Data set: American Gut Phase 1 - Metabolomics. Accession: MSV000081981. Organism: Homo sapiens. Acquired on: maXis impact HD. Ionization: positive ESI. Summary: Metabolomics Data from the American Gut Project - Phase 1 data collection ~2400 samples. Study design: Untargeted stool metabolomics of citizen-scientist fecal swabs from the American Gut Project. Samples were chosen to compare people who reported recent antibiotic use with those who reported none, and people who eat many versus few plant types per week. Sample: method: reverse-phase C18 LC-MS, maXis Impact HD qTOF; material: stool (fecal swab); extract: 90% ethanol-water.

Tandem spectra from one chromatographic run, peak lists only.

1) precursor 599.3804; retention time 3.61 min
VS [above 60% of base peak]:
89.058,133.086
S [25-60%]:
177.112,590.867,591.367,593.346,599.382
M [5-25%]:
117.090,124.083,134.087,144.076,166.094,188.102,194.116,199.124,210.115,221.142,232.130,243.117,252.166,254.142,265.165,276.156,295.695,309.190,528.198,591.872,593.848,594.351,597.266,597.319

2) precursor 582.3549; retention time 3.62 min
VS [above 60% of base peak]:
89.059,133.086,177.113
S [25-60%]:
199.126,221.138
M [5-25%]:
80.055,87.043,102.067,124.082,134.089,146.094,155.098,164.104,178.116,180.104,222.141,232.129,243.155,265.166,287.180,305.184,309.190,571.835,579.369,579.850,580.354
W [below 5%]:
90.061,103.040,107.067,117.090,166.091,208.128,239.144,441.272,579.270,580.229

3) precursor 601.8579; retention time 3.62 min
VS [above 60% of base peak]:
89.060,133.086,177.112,601.861
S [25-60%]:
593.342,593.848
M [5-25%]:
87.044,144.078,166.096,178.115,188.104,210.116,221.140,232.133,243.157,254.145,265.164,298.163,298.672,320.681,327.202,569.352,590.867,591.383,591.881,594.348,599.385,599.888,600.253,600.336

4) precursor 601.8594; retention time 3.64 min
VS [above 60% of base peak]:
89.059,133.086
S [25-60%]:
177.112,199.124,221.139,601.862
M [5-25%]:
87.043,102.068,117.090,124.081,155.100,156.103,166.091,188.104,210.119,232.131,243.156,254.141,265.165,305.152,309.197,317.701,327.209,569.316,590.873,591.370,593.347,593.842,599.376,599.876
W [below 5%]:
131.070,146.095,161.121,276.158,283.148,395.227

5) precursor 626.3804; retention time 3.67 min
VS [above 60% of base peak]:
623.032
S [25-60%]:
89.059,133.086,177.113,624.035
M [5-25%]:
155.100,199.127,221.138,243.153,265.165,541.011,623.875,624.373
W [below 5%]:
87.042,90.062,117.088,124.081,134.090,146.093,161.117,164.108,168.109,178.117,210.118,244.155,245.936,290.927,309.191,394.978,456.988,475.995,529.315,559.023,615.365,615.861,622.025

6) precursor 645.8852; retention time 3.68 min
VS [above 60% of base peak]:
133.085,645.885
S [25-60%]:
89.059,177.112,634.899,635.397,637.368,637.872,643.411,643.908
M [5-25%]:
124.081,131.064,134.086,144.078,166.089,188.107,195.098,210.118,213.113,221.140,232.134,239.142,254.145,260.114,277.104,289.158,295.698,629.394,635.903,638.377,642.308,644.014

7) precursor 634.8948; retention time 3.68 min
VS [above 60% of base peak]:
89.060,133.087,177.112
S [25-60%]:
221.135,633.340
M [5-25%]:
87.043,102.067,131.069,134.091,155.103,166.092,188.100,199.125,210.119,232.130,237.078,239.143,243.149,254.144,265.164,276.159,295.697,305.154,309.191,317.717,343.131,353.210,383.748,397.249,479.239,510.226,623.355,626.387,631.357,631.858,634.893

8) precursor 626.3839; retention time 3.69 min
VS [above 60% of base peak]:
623.031
S [25-60%]:
624.033
M [5-25%]:
89.059,133.086,177.113,221.139,243.151,622.027
W [below 5%]:
87.045,146.098,175.094,180.102,199.126,243.942,245.938,250.913,267.934,285.953,287.181,289.942,290.930,309.194,331.954,393.970,394.971,477.996,541.010,615.354

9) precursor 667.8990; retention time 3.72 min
VS [above 60% of base peak]:
133.086,667.897
S [25-60%]:
89.060,177.114,221.138,659.389,665.419,665.920
M [5-25%]:
87.043,102.068,117.093,124.079,144.075,155.097,164.105,175.098,180.104,188.102,199.127,210.111,219.126,222.148,239.147,254.144,261.131,265.163,276.153,612.886,656.907,657.366,657.411,657.912,658.417,659.888,660.385,666.390

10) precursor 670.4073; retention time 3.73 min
VS [above 60% of base peak]:
89.059,133.087,177.113
S [25-60%]:
199.136,221.139,667.896
M [5-25%]:
80.052,87.043,102.069,115.073,125.086,131.073,134.089,146.093,147.071,155.095,168.107,242.136,243.146,265.164,293.097,353.219,371.235,483.207,495.815,529.219,529.326,587.722,626.892,659.393,659.883,661.266,667.367,668.215,668.267,668.396

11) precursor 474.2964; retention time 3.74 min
VS [above 60% of base peak]:
474.297
S [25-60%]:
331.201,348.204,472.280
M [5-25%]:
177.112,194.108,207.114,313.191,332.204,347.200,349.214
W [below 5%]:
86.098,87.043,89.058,131.062,133.085,136.967,137.063,144.078,150.090,166.088,168.100,179.096,180.103,199.127,208.116,214.095,230.039,292.197,293.211,329.186,330.196,431.261,456.292,472.185,472.366

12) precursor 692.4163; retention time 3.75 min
VS [above 60% of base peak]:
133.086
S [25-60%]:
89.058,155.101,177.114,221.140,243.152,309.190,682.402,689.913,690.415
M [5-25%]:
80.055,87.043,102.068,103.045,124.078,131.068,146.091,147.062,166.086,180.104,199.119,210.120,222.145,254.144,265.165,384.184,384.233,385.213,410.479,475.182,681.405,681.914,685.927,686.413,689.385,690.303

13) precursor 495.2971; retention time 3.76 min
VS [above 60% of base peak]:
414.337
S [25-60%]:
396.327,415.339
M [5-25%]:
397.329,495.297
W [below 5%]:
89.060,398.328,416.346

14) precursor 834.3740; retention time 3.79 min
VS [above 60% of base peak]:
180.103
S [25-60%]:
305.186,530.196
M [5-25%]:
181.105,306.190,531.197,532.195,834.373
W [below 5%]:
126.091,138.092,177.106,259.179,303.172,831.484

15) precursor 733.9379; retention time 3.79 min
VS [above 60% of base peak]:
89.059,133.086,177.112,733.945
S [25-60%]:
144.078,180.099,723.448,725.425,731.456,731.969
M [5-25%]:
102.068,128.071,199.123,201.002,221.138,265.164,295.695,307.134,309.663,319.135,325.071,407.106,436.241,452.168,471.227,621.996,622.032,640.752,683.736,714.458,717.434,722.932,723.922,724.470,725.927,732.096

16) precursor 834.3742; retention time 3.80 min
VS [above 60% of base peak]:
180.102
S [25-60%]:
530.196
M [5-25%]:
181.105,305.185,531.198,834.373
W [below 5%]:
126.091,405.112,532.194

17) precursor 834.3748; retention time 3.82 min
VS [above 60% of base peak]:
180.102
M [5-25%]:
181.105,305.186,530.193,834.375
W [below 5%]:
306.190,531.199

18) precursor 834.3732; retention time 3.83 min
VS [above 60% of base peak]:
180.102
M [5-25%]:
181.104,305.186,530.194,834.370
W [below 5%]:
306.186,531.197

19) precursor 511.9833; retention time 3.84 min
VS [above 60% of base peak]:
89.059,133.086,215.128
S [25-60%]:
177.112
M [5-25%]:
87.043,102.067,103.037,117.090,126.089,144.079,153.083,155.099,159.119,166.089,180.101,188.106,199.122,210.119,212.132,221.146,232.128,259.151,276.155,283.116,302.074,303.171,393.211,419.149,420.162,451.110,471.118,472.769,479.288,480.291,497.295,510.315

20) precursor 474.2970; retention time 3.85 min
VS [above 60% of base peak]:
474.295
S [25-60%]:
331.202
M [5-25%]:
313.190,332.205,349.213
W [below 5%]:
89.061,108.082,120.081,138.056,150.087,161.106,166.087,168.104,176.090,177.102,178.083,180.104,191.047,194.078,194.106,203.080,207.109,221.127,251.122,255.157,289.196,304.192,314.198,333.207,347.172,348.206,350.214,390.184,456.285,472.223,472.281

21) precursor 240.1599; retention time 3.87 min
VS [above 60% of base peak]:
240.158
S [25-60%]:
196.134
M [5-25%]:
154.123,155.123,197.141
W [below 5%]:
89.059,117.068,136.110,137.090,150.128,160.081,173.005,176.079,221.161,224.144

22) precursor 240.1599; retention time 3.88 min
VS [above 60% of base peak]:
196.134,240.161
M [5-25%]:
99.046,107.086,133.089,138.064,154.121,158.978,195.125,197.139
W [below 5%]:
95.082,155.019,165.023,196.177

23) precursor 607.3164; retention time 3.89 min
VS [above 60% of base peak]:
180.103,303.171
M [5-25%]:
124.075,181.106,301.154,304.173,317.150
W [below 5%]:
89.061,115.076,133.086,136.079,164.071,215.127,216.131,287.140,305.187,318.158,347.168,482.231,484.245,604.387

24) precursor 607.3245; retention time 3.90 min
VS [above 60% of base peak]:
607.330
S [25-60%]:
180.102,303.169
W [below 5%]:
89.058,124.077,126.092,133.084,162.090,164.071,181.105,182.082,182.105,215.129,216.133,217.135,257.165,273.161,287.141,301.154,304.172,315.131,316.136,317.148,318.155,419.227,482.233,483.230,604.377

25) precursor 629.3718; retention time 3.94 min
VS [above 60% of base peak]:
215.129
S [25-60%]:
303.179,611.361
M [5-25%]:
89.058,133.087,177.111,180.102,216.131,259.153,321.182,347.206,479.285,567.331,612.375,627.274,629.379
W [below 5%]:
87.044,115.079,119.085,166.088,171.101,303.130,304.189,305.177,309.193,327.133,329.150,329.186,456.276,508.677,510.298,524.310,547.177,593.313,626.358,627.213

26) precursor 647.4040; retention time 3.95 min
VS [above 60% of base peak]:
215.127
M [5-25%]:
89.061,133.087,197.119,216.130,241.145,259.154,303.181,611.367,612.366,629.371,647.405
W [below 5%]:
125.095,260.155,304.180,347.210,348.211,391.233,630.378

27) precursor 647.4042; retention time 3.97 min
VS [above 60% of base peak]:
215.129
M [5-25%]:
133.086,177.113,197.122,216.130,259.155,347.204,611.361,629.373,630.368,647.410
W [below 5%]:
89.060,131.048,135.081,153.094,169.025,169.101,171.100,180.104,199.122,245.151,260.159,265.164,285.170,300.198,303.185,391.226,435.243,455.133,541.117,555.003,612.362,616.389,622.008,644.005,645.312

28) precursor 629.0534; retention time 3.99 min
VS [above 60% of base peak]:
89.059,133.087
S [25-60%]:
102.068,177.114,221.138,243.147
M [5-25%]:
87.043,97.067,124.079,131.071,166.090,168.102,180.098,188.105,197.111,199.124,210.117,213.142,218.117,233.069,256.157,260.089,283.151,285.847,291.177,309.188,327.141,329.136,341.145,358.147,459.192,502.256,525.298,547.338,548.259,611.362

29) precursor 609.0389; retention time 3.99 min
VS [above 60% of base peak]:
180.102
S [25-60%]:
303.170
M [5-25%]:
89.061,124.077,133.086,199.122,287.140,304.173,305.180,484.242,486.259,607.327
W [below 5%]:
87.043,102.067,130.065,164.071,177.107,181.105,182.081,183.089,210.113,221.137,243.148,247.296,265.175,317.147,328.144,347.158,347.869,353.216,397.240,482.224,482.260,483.224,589.236,607.250

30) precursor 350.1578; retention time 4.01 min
VS [above 60% of base peak]:
350.155
M [5-25%]:
137.064,149.096,150.092,215.128,291.119,348.249
W [below 5%]:
95.050,133.091,151.111,152.997,153.073,153.118,159.113,161.091,161.121,174.088,188.079,193.105,212.138,216.031,227.113,241.142,244.100,246.928,259.079,270.079,273.173,302.164,303.094,325.169,332.178,332.236,333.180,337.986,348.200

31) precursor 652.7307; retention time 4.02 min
VS [above 60% of base peak]:
89.059,133.085
S [25-60%]:
80.054,177.113
M [5-25%]:
87.045,89.037,111.072,124.082,134.087,135.084,137.161,145.045,155.098,163.099,168.107,178.113,190.123,197.105,221.142,232.129,237.131,265.165,267.799,270.150,287.192,347.172,369.110,371.184,380.877,394.144,414.265,428.290,463.249,486.115,650.015,650.327

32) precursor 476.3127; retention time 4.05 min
VS [above 60% of base peak]:
180.102
M [5-25%]:
136.106,181.104,184.074,193.084,305.183,306.196,474.223
W [below 5%]:
84.080,89.059,104.104,109.101,115.076,124.083,129.070,134.059,151.076,153.089,155.099,168.097,172.131,182.083,189.119,191.147,207.156,249.049,261.027,261.190,267.131,277.304,303.251,311.103,328.303,373.153,444.250,474.287

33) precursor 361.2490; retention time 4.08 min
VS [above 60% of base peak]:
166.123,361.249
S [25-60%]:
208.134
M [5-25%]:
76.958,96.080,136.116,138.100,138.126,149.007,149.101,154.124,167.123,208.103,263.127,309.190,325.227,343.239,353.709
W [below 5%]:
105.071,135.115,137.100,162.091,168.102,178.070,184.043,207.185,209.138,216.130,231.111,237.163,298.165,301.229,311.166,312.107,324.175,359.138

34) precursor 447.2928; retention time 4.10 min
VS [above 60% of base peak]:
447.292
M [5-25%]:
161.023,193.050,427.250,427.747,429.111,429.241,430.332,445.242
W [below 5%]:
81.070,90.057,133.100,157.104,167.063,175.114,181.117,199.109,207.050,213.111,213.148,215.126,222.141,227.072,237.075,238.079,259.155,264.146,312.104,337.252,339.187,383.211,395.184,401.128,428.244,428.317,444.724

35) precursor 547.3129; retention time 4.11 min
VS [above 60% of base peak]:
547.317
M [5-25%]:
80.055,89.059,102.067,133.086,155.094,164.105,177.113,199.131,213.137,239.158,272.152,283.176,297.162,298.167,299.175,422.248,423.252,545.344
W [below 5%]:
133.045,146.093,168.108,180.101,225.137,237.136,242.073,243.153,283.151,300.176,349.199,392.170,420.232,421.237,431.207,516.387,544.356

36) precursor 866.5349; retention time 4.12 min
VS [above 60% of base peak]:
215.128,866.541
S [25-60%]:
89.059,259.152
M [5-25%]:
96.858,125.094,133.087,135.071,177.107,180.103,212.101,214.117,216.137,243.112,259.110,259.822,260.176,261.160,271.072,281.072,303.180,363.129,441.224,481.092,489.281,497.218,524.173,612.180,629.137,725.317,728.360,749.461,831.496,863.525,863.637,864.433

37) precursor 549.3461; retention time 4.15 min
VS [above 60% of base peak]:
299.177,300.183,549.343
S [25-60%]:
199.134,547.315
M [5-25%]:
87.042,89.062,117.096,124.079,155.105,177.109,181.107,198.117,200.137,221.140,225.144,226.146,239.158,240.165,243.157,268.141,271.144,273.130,301.185,422.241,424.254,425.223,425.261,426.276,546.339
W [below 5%]:
136.110,231.073,292.187,360.130,397.727,401.174

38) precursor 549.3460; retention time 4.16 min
VS [above 60% of base peak]:
300.183,549.342
S [25-60%]:
199.135,299.180
M [5-25%]:
89.059,124.078,225.139,227.158,241.176,271.142,301.189,424.259,425.267,547.266,547.313
W [below 5%]:
119.085,121.104,146.091,167.931,177.109,180.103,182.101,212.138,233.811,240.162,243.151,285.166,292.073,297.162,426.266,427.262,511.330,532.324,546.173,547.164,547.215

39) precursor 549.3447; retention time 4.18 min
VS [above 60% of base peak]:
300.184,549.344
S [25-60%]:
299.175
M [5-25%]:
180.102,199.133,225.139,240.160,241.172,285.161,301.192,424.260,425.265,547.277,547.327
W [below 5%]:
83.082,89.062,115.077,141.055,147.121,150.090,158.965,189.084,190.087,192.132,200.135,212.131,224.131,227.152,239.163,248.095,257.066,257.166,360.050,365.121,459.170,493.327

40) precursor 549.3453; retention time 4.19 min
VS [above 60% of base peak]:
300.184,549.345
S [25-60%]:
299.175
M [5-25%]:
199.133,241.169,257.157,267.089,285.160,301.191,424.262,425.272,427.276,447.305,547.283,547.335
W [below 5%]:
87.043,124.081,155.113,168.100,185.105,190.118,197.160,224.050,225.138,243.134,253.170,255.140,286.164,294.137,302.187,426.269,450.675,457.686,510.761,522.018,546.326
